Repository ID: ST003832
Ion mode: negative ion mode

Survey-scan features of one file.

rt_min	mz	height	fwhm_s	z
7.62	323.044	4.8e5	18	1
7.62	277.038	4.5e5	15	-
7.62	249.043	4.4e5	18	-
7.62	297.047	3.5e5	15	1
7.62	304.036	2.6e5	18	-
7.62	201.041	2.0e5	27	-
7.62	204.088	1.4e5	14	-
7.62	322.047	1.3e5	17	-
7.62	279.036	1.3e5	16	-
7.62	276.041	1.1e5	15	-
7.62	248.046	1.0e5	15	-
7.62	145.008	7.7e4	14	-
7.62	253.003	7.4e4	9	-
7.62	208.035	7.2e4	21	-
7.62	105.016	6.0e4	14	-
7.62	105.023	5.7e4	8	-
7.62	281.016	5.2e4	33	-
7.62	131.016	5.1e4	12	-
7.62	337.059	5.0e4	20	-
7.62	410.059	4.6e4	23	-
7.62	105.048	4.6e4	11	-
7.62	189.022	4.4e4	18	-
7.62	457.061	4.4e4	21	-
7.62	330.981	4.2e4	5	-
7.64	319.048	2.3e5	15	-
7.64	374.079	1.8e5	13	-
7.64	233.048	7.0e4	12	-
7.65	106.023	2.7e5	17	-
7.65	293.033	8.6e4	18	-
7.65	228.013	5.7e4	18	-
7.65	217.047	5.5e4	14	-
7.65	132.030	4.5e4	14	-
7.65	290.033	4.4e4	5	-
7.65	235.046	4.3e4	8	-
7.65	242.177	4.0e4	5	-
7.67	207.034	3.4e5	23	-
7.67	259.027	2.0e5	14	-
7.67	105.023	5.8e4	9	-
7.67	101.061	5.7e4	24	-
7.67	655.080	4.4e4	39	-
7.70	87.020	3.4e5	15	-
7.70	407.048	1.3e5	20	-
7.70	438.070	1.3e5	21	-
7.70	144.968	5.8e4	14	-
7.70	104.991	4.5e4	12	-
7.70	250.046	4.0e4	5	-
7.72	424.054	3.0e5	16	-
7.72	421.055	2.9e5	15	-
7.72	416.069	1.2e5	20	-
7.72	304.049	7.6e4	22	-
7.72	191.029	7.3e4	12	-
7.72	295.068	4.5e4	18	-
7.74	352.089	3.8e5	41	-
7.75	144.007	4.5e5	42	-
7.75	322.060	1.5e5	3	-
7.75	420.059	1.3e5	18	-
7.75	382.064	1.2e5	28	-
7.75	352.053	9.9e4	18	-
7.75	405.060	7.9e4	20	-
7.75	128.983	5.7e4	11	-
7.75	149.046	5.7e4	27	-
7.75	157.087	5.5e4	29	-
7.75	420.041	5.2e4	20	-
7.75	423.037	4.6e4	14	-
7.75	332.063	4.3e4	6	-
7.75	427.074	4.3e4	5	-
7.75	404.065	4.3e4	23	-
7.77	398.059	2.4e5	30	1
7.77	422.076	2.7e5	32	-
7.77	275.041	2.0e5	15	-
7.77	72.993	1.8e5	27	-
7.77	394.044	1.4e5	24	-
7.77	253.093	1.0e5	12	-
7.77	145.009	9.3e4	35	-
7.77	379.052	8.5e4	20	-
7.77	152.981	7.2e4	30	-
7.77	351.058	5.2e4	17	-
7.77	82.030	4.9e4	11	-
7.77	137.941	4.7e4	24	-
7.77	640.122	3.9e4	12	-
7.79	425.058	2.0e5	16	-
7.80	71.014	4.3e5	18	-
7.80	439.090	2.8e5	41	-
7.80	147.019	1.6e5	50	-
7.80	191.011	9.3e4	12	-
7.80	100.986	7.9e4	33	-
7.80	563.108	6.4e4	11	-
7.80	245.043	5.9e4	12	-
7.80	102.028	5.2e4	14	-
7.80	145.051	5.2e4	12	-
7.80	190.951	4.9e4	23	-
7.80	109.041	4.1e4	18	-
7.80	467.068	4.0e4	14	-
7.82	421.079	8.5e4	45	-
7.82	96.009	6.9e4	51	-
7.82	144.968	6.0e4	24	-
7.82	216.032	5.6e4	20	-
7.82	390.982	5.2e4	17	-
7.82	211.035	4.7e4	14	-
7.82	123.057	4.2e4	18	-
7.84	364.053	9.3e4	26	-
7.84	423.042	6.5e4	9	-
7.84	403.062	5.2e4	24	-
7.85	441.089	1.7e5	41	-
7.85	307.031	8.7e4	23	-
7.85	185.112	8.4e4	41	-
7.85	145.020	6.9e4	9	-
7.85	127.040	6.7e4	21	-
7.85	101.036	5.4e4	26	-
7.88	81.046	7.8e4	21	-
7.90	408.060	4.9e5	9	1
7.90	427.054	3.4e5	17	-
7.90	468.105	3.4e5	12	-
7.90	330.047	3.2e5	25	1
7.90	426.070	2.9e5	7	-
7.90	408.047	2.4e5	50	-
7.90	397.044	1.4e5	15	-
7.90	367.053	1.2e5	3	-
7.90	332.063	8.4e4	5	-
7.90	322.059	8.2e4	4	-
7.90	426.058	7.5e4	23	-
7.90	302.052	7.0e4	3	-
7.90	425.074	6.9e4	4	-
7.90	229.036	6.5e4	21	-
7.90	360.039	6.3e4	31	-
7.90	305.016	5.9e4	30	-
7.90	276.073	5.7e4	27	-
7.90	523.075	5.6e4	14	-
7.90	376.034	4.8e4	35	-
7.90	385.063	4.7e4	6	-
7.90	380.037	4.3e4	16	-
7.93	402.062	1.3e5	50	-
7.93	368.048	5.0e4	15	-
7.95	172.948	1.4e5	5	-
7.95	387.019	1.2e5	15	-
7.95	135.945	1.2e5	54	-
7.95	137.941	5.2e4	6	-
7.95	263.041	4.2e4	12	-
7.97	386.035	1.0e5	15	-
7.98	112.988	4.8e5	6	-
7.98	319.031	2.0e5	13	1
7.98	129.031	1.3e5	57	-
7.98	405.030	1.3e5	21	-
7.98	291.036	1.2e5	39	-
7.98	372.972	9.2e4	18	-
7.98	145.020	8.8e4	9	-
7.98	86.025	8.8e4	60	-
7.98	351.022	7.8e4	53	-
7.98	423.041	7.4e4	22	-
7.98	341.013	6.8e4	12	-
7.98	249.062	4.6e4	5	-
7.98	382.035	4.4e4	9	-
7.98	362.027	4.0e4	7	-
7.98	151.062	3.9e4	6	-
8.00	335.027	8.0e4	12	-
8.00	128.983	4.7e5	9	-
8.00	371.048	3.2e5	13	-
8.00	419.068	2.5e5	59	-
8.00	210.034	2.3e5	39	-
8.00	165.020	1.9e5	42	-
8.00	88.988	1.9e5	30	-
8.00	162.013	1.1e5	12	-
8.00	91.022	9.2e4	36	-
8.00	131.035	8.6e4	63	-
8.00	358.040	5.8e4	4	-
8.00	423.006	5.3e4	10	-
8.00	402.030	4.6e4	8	-
8.00	118.023	4.5e4	12	-
8.00	336.058	4.1e4	9	-
8.00	400.074	4.1e4	14	-
8.00	505.065	4.0e4	17	-
8.02	343.012	5.2e4	12	-
8.03	173.069	5.4e5	15	-
8.03	218.031	3.8e5	45	-
8.03	381.032	2.4e5	15	-
8.03	76.970	2.2e5	39	-
8.03	361.023	2.1e5	13	-
8.03	162.041	1.9e5	47	-
8.03	388.034	1.7e5	12	-
8.03	389.057	1.4e5	13	-
8.03	170.994	1.3e5	19	-
8.03	399.042	1.3e5	10	-
8.03	250.987	1.2e5	15	-
8.03	173.031	1.2e5	15	-
8.03	325.019	1.2e5	16	-
8.03	406.993	1.1e5	13	1
8.03	86.001	9.8e4	16	-
8.03	407.028	7.8e4	9	-
8.03	441.051	6.7e4	15	-
8.03	397.063	6.0e4	4	-
8.03	222.992	5.5e4	10	-
8.03	261.942	5.4e4	12	-
8.03	442.091	5.2e4	43	-
8.03	356.045	4.6e4	4	-
8.03	428.057	4.3e4	18	-
8.03	344.043	4.2e4	6	-
8.03	345.012	4.1e4	3	-
8.03	544.116	4.1e4	9	-
8.04	443.067	8.3e4	21	-
8.04	456.976	4.7e4	12	-
8.05	144.002	4.9e5	21	-
8.05	379.033	2.4e5	19	-
8.05	164.039	1.8e5	9	-
8.05	173.022	1.6e5	9	-
8.05	362.054	1.6e5	12	-
8.05	327.017	1.1e5	12	-
8.05	132.030	1.0e5	12	-
8.05	125.992	1.0e5	12	-
8.05	425.004	9.1e4	13	-
8.05	432.084	8.5e4	9	-
8.05	378.037	7.6e4	22	-
8.05	388.982	7.4e4	12	-
8.05	149.034	7.1e4	20	-
8.05	208.047	5.3e4	44	-
8.05	389.017	5.0e4	10	-
8.07	355.012	3.5e5	10	1
8.07	387.038	5.3e4	15	-
8.07	388.022	4.7e4	6	-
8.08	378.049	4.2e5	12	-
8.08	287.022	3.8e5	12	-
8.08	390.049	3.7e5	12	1
8.08	287.052	2.6e5	10	1
8.08	170.053	2.5e5	13	-
8.08	378.998	2.2e5	10	-
8.08	403.557	2.1e5	12	-
8.08	372.026	1.8e5	12	-
8.08	217.016	1.5e5	18	-
8.08	286.026	1.4e5	8	-
8.08	374.026	1.2e5	7	1
8.08	354.016	1.1e5	10	-
8.08	80.965	9.3e4	33	-
8.08	372.039	9.0e4	15	-
8.08	228.999	9.0e4	16	-
8.08	81.046	8.9e4	9	-
8.08	527.107	7.5e4	9	-
8.08	379.069	7.5e4	10	-
8.08	361.058	7.3e4	9	-
8.08	214.047	7.1e4	7	-
8.08	372.051	7.0e4	13	-
8.08	396.045	6.6e4	14	-
8.08	375.038	5.8e4	9	-
8.08	451.000	5.6e4	12	-
8.08	495.081	5.1e4	10	-
8.08	543.012	4.8e4	10	-
8.08	404.089	4.7e4	13	-
8.08	324.047	4.4e4	18	-
8.08	422.005	4.2e4	18	-
8.08	295.068	4.1e4	6	-
8.08	396.069	4.0e4	12	-
8.08	421.056	4.0e4	3	-
8.09	362.042	4.1e5	10	-
8.09	380.065	2.9e5	8	1
8.09	333.028	8.6e4	13	-
8.09	384.982	7.9e4	10	-
8.09	347.033	4.7e4	8	-
8.10	112.988	5.0e5	6	-
8.10	356.056	4.3e5	9	-
8.10	359.024	2.9e5	9	1
8.10	207.015	2.7e5	18	-
8.10	133.014	2.7e5	19	-
8.10	204.015	2.6e5	16	-
8.10	204.999	2.3e5	15	-
8.10	127.999	2.2e5	47	-
8.10	158.010	2.0e5	15	-
8.10	350.073	2.0e5	13	-
8.10	100.988	1.5e5	15	-
8.10	338.045	1.4e5	32	1
8.10	573.955	1.2e5	10	1
8.10	111.020	1.2e5	18	-
8.10	384.098	1.1e5	7	-
8.10	188.020	9.4e4	18	-
8.10	335.027	9.0e4	4	-
8.10	157.087	6.5e4	7	-
8.10	434.084	6.0e4	10	-
8.10	420.119	5.4e4	12	-
8.10	339.058	5.4e4	12	-
8.10	301.038	4.9e4	9	-
8.10	306.037	4.1e4	4	-
8.10	359.043	4.0e4	18	-
8.12	351.038	3.8e5	10	1
8.12	346.031	3.8e5	10	-
8.12	399.938	3.6e5	16	1
8.12	380.052	3.4e5	10	-
8.12	310.050	2.6e5	13	1
8.12	808.125	2.3e5	12	-
8.12	164.981	2.2e5	16	-
8.12	270.946	2.0e5	9	-
8.12	409.080	1.7e5	9	-
8.12	276.041	1.4e5	5	-
8.12	95.980	1.2e5	38	-
8.12	118.999	1.1e5	16	-
8.12	163.079	9.5e4	10	-
8.12	202.036	7.7e4	12	-
8.12	348.038	5.8e4	15	-
8.12	467.085	5.0e4	7	-
8.12	291.053	5.0e4	10	-
8.12	244.939	5.0e4	4	-
8.12	332.033	4.9e4	9	-
8.12	415.019	4.8e4	6	-
8.12	325.059	4.8e4	12	-
8.12	459.100	4.6e4	13	-
8.12	366.086	4.0e4	4	-
8.14	343.053	4.9e5	13	1
8.14	350.054	4.7e5	9	-
8.14	277.038	4.2e5	9	-
8.14	367.070	3.5e5	9	1
8.14	289.038	2.9e5	10	1
8.14	352.058	2.8e5	9	-
8.14	373.063	2.5e5	9	1
8.14	405.085	2.5e5	15	-
8.14	337.058	1.9e5	10	1
8.14	272.944	1.6e5	9	-
8.14	347.043	8.5e4	6	-
8.14	366.074	8.3e4	16	-
8.14	365.054	7.9e4	9	-
8.14	321.028	7.8e4	7	-
8.14	266.999	7.7e4	7	-
8.14	336.062	6.9e4	4	-
8.14	357.057	5.6e4	18	-
8.14	349.023	5.3e4	15	-
8.14	425.095	5.0e4	7	-
8.14	323.079	4.5e4	4	-
8.15	263.058	3.0e5	9	-
8.15	248.046	2.5e5	5	-
8.15	173.023	1.6e5	6	-
8.15	325.042	1.2e5	10	-
8.15	307.067	1.2e5	4	-
8.15	307.031	1.2e5	3	-
8.15	351.074	1.0e5	16	-
8.15	135.070	1.0e5	6	-
8.15	288.041	9.9e4	4	-
8.15	293.032	9.0e4	3	-
8.15	145.021	7.8e4	6	-
8.15	333.063	7.5e4	9	-
8.15	254.698	7.5e4	4	-
8.15	397.009	7.1e4	10	-
8.15	311.062	4.1e4	3	-
8.15	254.249	4.1e4	3	-
8.15	278.088	4.1e4	9	-
8.15	304.049	4.0e4	3	-
8.17	331.029	1.9e5	9	-
8.17	351.003	3.2e5	10	1
8.17	369.014	1.5e5	10	-
8.17	377.035	1.2e5	35	-
8.17	263.065	7.3e4	4	-
8.17	402.108	7.3e4	21	-
8.17	325.096	6.4e4	4	-
8.17	354.068	4.5e4	10	-
8.19	239.004	1.4e5	9	-
8.19	428.981	7.6e4	9	-
8.19	357.031	6.8e4	7	-
8.20	112.988	4.1e5	6	-
8.20	339.075	3.7e5	9	1
8.20	219.176	3.0e5	46	-
8.20	278.933	2.3e5	3	-
8.20	160.026	2.2e5	22	-
8.20	343.031	1.2e5	13	-
8.20	338.078	1.2e5	4	-
8.20	323.027	9.7e4	4	-
8.20	228.999	5.9e4	4	-
8.20	294.083	5.7e4	9	-
8.20	332.044	5.6e4	10	-
8.20	264.062	5.6e4	3	-
8.22	497.025	5.4e4	7	-
8.22	161.026	2.6e5	6	-
8.22	163.080	2.2e5	7	-
8.22	350.043	1.3e5	15	-
8.22	238.979	1.3e5	4	-
8.25	469.030	4.3e5	7	1
8.25	278.072	3.9e5	16	-
8.25	418.997	1.5e5	7	-
8.25	374.114	1.3e5	14	-
8.27	279.001	8.2e4	6	-
8.27	278.078	7.2e4	6	-
8.27	279.091	4.0e4	7	-
8.27	308.067	4.9e5	12	-
8.27	323.008	4.3e5	11	-
8.27	361.958	2.1e5	10	-
8.27	332.993	2.0e5	9	-
8.27	433.056	1.8e5	9	-
8.27	246.057	1.7e5	3	-
8.27	395.045	1.6e5	15	-
8.29	465.068	4.5e4	15	-
8.29	329.073	4.4e4	7	-
8.30	296.016	5.8e5	6	-
8.30	328.061	5.0e5	10	-
8.30	321.064	3.4e5	4	-
8.30	72.993	2.7e5	13	-
8.30	228.000	1.9e5	4	-
8.30	541.063	1.8e5	6	-
8.32	315.028	3.5e5	7	-
8.32	349.058	2.5e5	7	-
8.32	283.062	2.1e5	3	-
8.32	423.076	2.1e5	6	-
8.32	326.073	2.0e5	9	-
8.32	297.010	2.0e5	7	-
8.34	429.075	1.9e5	12	1
8.34	392.065	1.1e5	12	-
8.34	287.039	8.8e4	19	-
8.34	460.048	7.3e4	12	-
